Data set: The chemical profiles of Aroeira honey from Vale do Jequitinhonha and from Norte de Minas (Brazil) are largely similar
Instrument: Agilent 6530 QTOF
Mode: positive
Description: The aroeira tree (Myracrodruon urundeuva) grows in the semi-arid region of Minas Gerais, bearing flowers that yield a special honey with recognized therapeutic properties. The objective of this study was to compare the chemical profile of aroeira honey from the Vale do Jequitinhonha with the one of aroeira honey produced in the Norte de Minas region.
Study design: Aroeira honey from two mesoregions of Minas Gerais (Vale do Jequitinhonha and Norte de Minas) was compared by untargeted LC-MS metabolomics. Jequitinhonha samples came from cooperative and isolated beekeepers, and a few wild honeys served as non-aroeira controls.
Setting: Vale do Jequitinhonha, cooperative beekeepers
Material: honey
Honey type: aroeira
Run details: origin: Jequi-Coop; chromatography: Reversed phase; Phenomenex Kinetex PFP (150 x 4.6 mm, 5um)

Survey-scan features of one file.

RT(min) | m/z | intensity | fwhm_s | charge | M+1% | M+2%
11.68 | 261.045 | 1.1e3 | 3 | - | - | -
11.68 | 287.144 | 1.1e3 | 6 | - | - | -
11.68 | 446.169 | 9.9e2 | 6 | - | - | -
11.68 | 273.095 | 9.7e2 | 6 | - | - | -
11.69 | 277.133 | 2.8e3 | 5 | - | - | -
11.69 | 318.121 | 2.3e3 | 5 | - | - | -
11.69 | 243.119 | 2.0e3 | 6 | - | - | -
11.69 | 308.090 | 1.6e3 | 21 | - | - | -
11.69 | 349.184 | 1.2e3 | 8 | - | - | -
11.69 | 120.905 | 1.0e3 | 8 | - | - | -
11.70 | 373.183 | 1.7e3 | 6 | - | - | -
11.70 | 432.189 | 1.4e3 | 4 | - | - | -
11.70 | 241.132 | 1.3e3 | 4 | - | - | -
11.70 | 137.061 | 1.1e3 | 4 | - | - | -
11.70 | 137.963 | 1.1e3 | 11 | - | - | -
11.70 | 104.106 | 9.9e2 | 6 | - | - | -
11.70 | 152.902 | 9.6e2 | 4 | - | - | -
11.71 | 406.217 | 2.7e3 | 5 | - | - | -
11.71 | 410.150 | 2.5e3 | 5 | - | - | -
11.71 | 455.180 | 2.4e3 | 13 | 1 | 31 | -
11.71 | 109.076 | 1.9e3 | 7 | - | - | -
11.71 | 100.931 | 1.8e3 | 4 | - | - | -
11.71 | 349.099 | 1.6e3 | 5 | - | - | -
11.71 | 240.137 | 1.6e3 | 3 | - | - | -
11.71 | 132.101 | 1.2e3 | 9 | - | - | -
11.71 | 353.096 | 1.1e3 | 5 | - | - | -
11.71 | 127.036 | 9.6e2 | 6 | - | - | -
11.71 | 352.100 | 1.5e3 | 16 | - | - | -
11.71 | 411.154 | 1.3e3 | 4 | - | - | -
11.71 | 477.820 | 1.2e3 | 24 | - | - | -
11.71 | 265.023 | 1.2e3 | 13 | - | - | -
11.71 | 133.050 | 1.2e3 | 11 | - | - | -
11.71 | 241.122 | 1.1e3 | 4 | - | - | -
11.71 | 161.094 | 1.0e3 | 7 | - | - | -
11.71 | 289.151 | 1.0e3 | 8 | - | - | -
11.72 | 632.260 | 2.2e3 | 8 | - | - | -
11.72 | 450.209 | 1.7e3 | 10 | - | - | -
11.72 | 265.100 | 1.2e3 | 4 | - | - | -
11.72 | 136.073 | 1.1e3 | 4 | - | - | -
11.72 | 281.101 | 1.1e3 | 6 | - | - | -
